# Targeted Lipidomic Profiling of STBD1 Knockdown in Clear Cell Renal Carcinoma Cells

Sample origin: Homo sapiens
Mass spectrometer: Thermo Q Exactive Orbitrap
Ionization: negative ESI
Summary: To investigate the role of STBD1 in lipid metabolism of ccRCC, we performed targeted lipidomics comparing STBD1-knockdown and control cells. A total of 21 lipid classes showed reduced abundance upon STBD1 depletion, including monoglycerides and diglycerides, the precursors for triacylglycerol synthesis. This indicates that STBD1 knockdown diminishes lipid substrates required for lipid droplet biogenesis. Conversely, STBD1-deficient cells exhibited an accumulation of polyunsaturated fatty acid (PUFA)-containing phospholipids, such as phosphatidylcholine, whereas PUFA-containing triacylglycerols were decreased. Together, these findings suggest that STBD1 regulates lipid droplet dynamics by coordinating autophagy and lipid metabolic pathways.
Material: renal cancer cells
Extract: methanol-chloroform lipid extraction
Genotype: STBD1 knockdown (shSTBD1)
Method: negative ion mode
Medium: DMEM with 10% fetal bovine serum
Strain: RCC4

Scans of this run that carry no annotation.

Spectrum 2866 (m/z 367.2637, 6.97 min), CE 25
367.2651 100
319.6218 22
97.4773 35
88.6754 21
83.7170 20

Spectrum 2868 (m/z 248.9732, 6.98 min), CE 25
248.9731 100
112.9844 2

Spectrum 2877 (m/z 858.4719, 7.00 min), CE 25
710.2719 7
575.6798 19
575.5883 12
302.7892 7
112.9843 100
97.9648 8

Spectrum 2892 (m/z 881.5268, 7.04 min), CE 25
770.4852 6
743.2982 7
456.4814 8
203.2477 7
180.9719 10
112.9843 100

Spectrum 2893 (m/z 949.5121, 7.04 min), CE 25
466.4039 11
384.7180 11
368.0830 9
253.9627 9
169.1452 10
112.9843 100

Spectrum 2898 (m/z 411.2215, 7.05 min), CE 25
411.2206 100
141.1151 19
133.0692 15
116.9264 20

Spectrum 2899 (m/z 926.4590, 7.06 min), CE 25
858.5269 19
575.6891 21
568.4130 12
552.4747 12
516.5497 13
393.0634 12
248.9599 16
112.9843 100
90.9926 12

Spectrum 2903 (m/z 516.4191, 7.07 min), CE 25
489.3124 98
413.3036 99
392.9416 100
348.9211 99
219.1428 86
212.8129 94

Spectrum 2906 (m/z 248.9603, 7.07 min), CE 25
112.9843 100

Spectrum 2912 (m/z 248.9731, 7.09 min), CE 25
248.9731 100
112.9843 1

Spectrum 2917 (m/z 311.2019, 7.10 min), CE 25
311.1990 90
271.0220 7
174.9552 100
160.1994 7
149.0963 14
146.9608 7

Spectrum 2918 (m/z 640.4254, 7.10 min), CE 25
468.6747 46
404.7735 52
229.9090 45
229.8850 48
158.9743 100
118.0546 42
115.9196 87

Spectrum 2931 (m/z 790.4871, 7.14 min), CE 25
754.1865 20
500.8657 20
395.8573 19
129.1703 20
112.9841 100

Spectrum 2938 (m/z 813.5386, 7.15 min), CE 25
657.8168 15
537.6555 15
152.0141 12
148.1489 14
112.9845 100

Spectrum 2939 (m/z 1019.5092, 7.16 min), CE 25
883.5322 100
482.7776 13
445.2286 12
303.2329 15
281.2501 20
241.0107 34
211.8165 11
149.0385 11

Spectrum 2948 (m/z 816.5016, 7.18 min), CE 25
236.9788 8
112.9843 100
104.0563 7
95.8680 8

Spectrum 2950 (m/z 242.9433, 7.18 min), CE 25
239.8836 4
225.1479 4
174.9555 100
146.9602 30
95.0974 4

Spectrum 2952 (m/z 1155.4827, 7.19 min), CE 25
883.5270 100
470.3571 31
398.9677 91
330.9823 39
135.8975 22
96.0656 21

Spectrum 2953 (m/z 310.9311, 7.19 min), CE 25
265.0521 6
174.9553 100
149.0965 10
146.9605 8
113.9408 7
97.0371 6
93.0929 5

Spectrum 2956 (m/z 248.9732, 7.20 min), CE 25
248.9732 100
112.9842 1

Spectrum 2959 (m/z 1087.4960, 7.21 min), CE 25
972.2050 7
889.6313 8
883.5339 100
762.5983 7
653.1556 8
588.9903 7
579.2957 15
417.2414 13
398.9718 12
330.9811 24
303.2335 11
294.9088 9
281.2473 10
241.0108 13

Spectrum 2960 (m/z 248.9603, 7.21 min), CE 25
112.9843 100

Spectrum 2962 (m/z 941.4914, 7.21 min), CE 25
883.5369 100
477.4995 16
417.2384 16
412.1963 13
303.2318 16
281.2463 13
241.0121 22
179.0266 13

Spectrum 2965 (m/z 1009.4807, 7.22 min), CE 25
883.5302 100
575.7187 53
575.6432 42
303.2354 31
241.0107 30
171.0977 28
109.8883 31

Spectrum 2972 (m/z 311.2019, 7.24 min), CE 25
311.1992 100
254.2187 6
247.2583 6
242.9432 6
234.9012 6
174.9554 93
174.9323 6
149.0967 15

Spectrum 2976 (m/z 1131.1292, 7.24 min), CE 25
1119.7102 45
1114.0922 63
931.7164 42
822.7827 40
575.6801 77
575.5892 100
228.2638 39
161.2006 38
147.8852 40

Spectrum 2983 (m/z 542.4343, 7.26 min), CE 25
498.9341 78
492.0108 81
427.3153 82
390.8927 92
301.0181 100
255.8378 92
200.8599 86
96.0336 86

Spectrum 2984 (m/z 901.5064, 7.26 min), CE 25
833.5161 100
637.2891 40
175.1193 36
135.1742 33
125.1510 34

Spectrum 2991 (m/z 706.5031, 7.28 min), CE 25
706.5014 100
685.8410 36
566.2969 40
277.3441 40

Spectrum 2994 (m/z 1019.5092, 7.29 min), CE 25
883.5293 100
668.5756 28
631.5695 33
428.3535 32
427.6519 26
417.2372 36
303.2341 30
241.0112 33
99.9678 27

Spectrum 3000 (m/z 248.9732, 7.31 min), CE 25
248.9731 100
112.9843 1

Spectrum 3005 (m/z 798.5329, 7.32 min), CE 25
758.8155 34
738.5046 73
640.8077 36
627.8307 36
591.1401 35
508.1929 31
472.3421 33
306.2555 38
305.2473 55
303.2320 100
282.2520 45
281.2484 51
227.2017 54

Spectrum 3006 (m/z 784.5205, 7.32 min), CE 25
351.0757 16
342.7381 21
265.1110 16
209.8439 17
205.2625 15
143.0439 15
112.9844 100

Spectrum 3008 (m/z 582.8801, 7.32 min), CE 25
242.9430 100
215.1674 27
174.9555 100
128.5193 27
99.5940 26
97.4767 45

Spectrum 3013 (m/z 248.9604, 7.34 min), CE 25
112.9843 100

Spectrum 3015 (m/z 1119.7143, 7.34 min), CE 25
1119.7083 100
901.5444 43
863.8809 34
683.3861 42
474.6966 26
420.2177 33
403.0518 25
205.1595 68
123.9741 23
112.9844 30
82.9508 22

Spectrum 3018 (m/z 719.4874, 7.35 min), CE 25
719.4911 100
659.5144 42
516.0725 18
281.2489 71
255.2332 26
253.2173 29
227.2012 64
195.2365 15
153.9978 14

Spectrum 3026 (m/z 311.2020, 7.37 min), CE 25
311.1992 89
174.9554 100
149.0965 12
146.9607 8
122.9216 5

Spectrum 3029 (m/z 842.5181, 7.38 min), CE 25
578.5097 15
575.4144 17
469.9252 15
417.9019 16
387.9924 13
245.2600 14
141.0577 13
120.0207 13
112.9843 100

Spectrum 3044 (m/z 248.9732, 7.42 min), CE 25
248.9732 100
112.9843 2
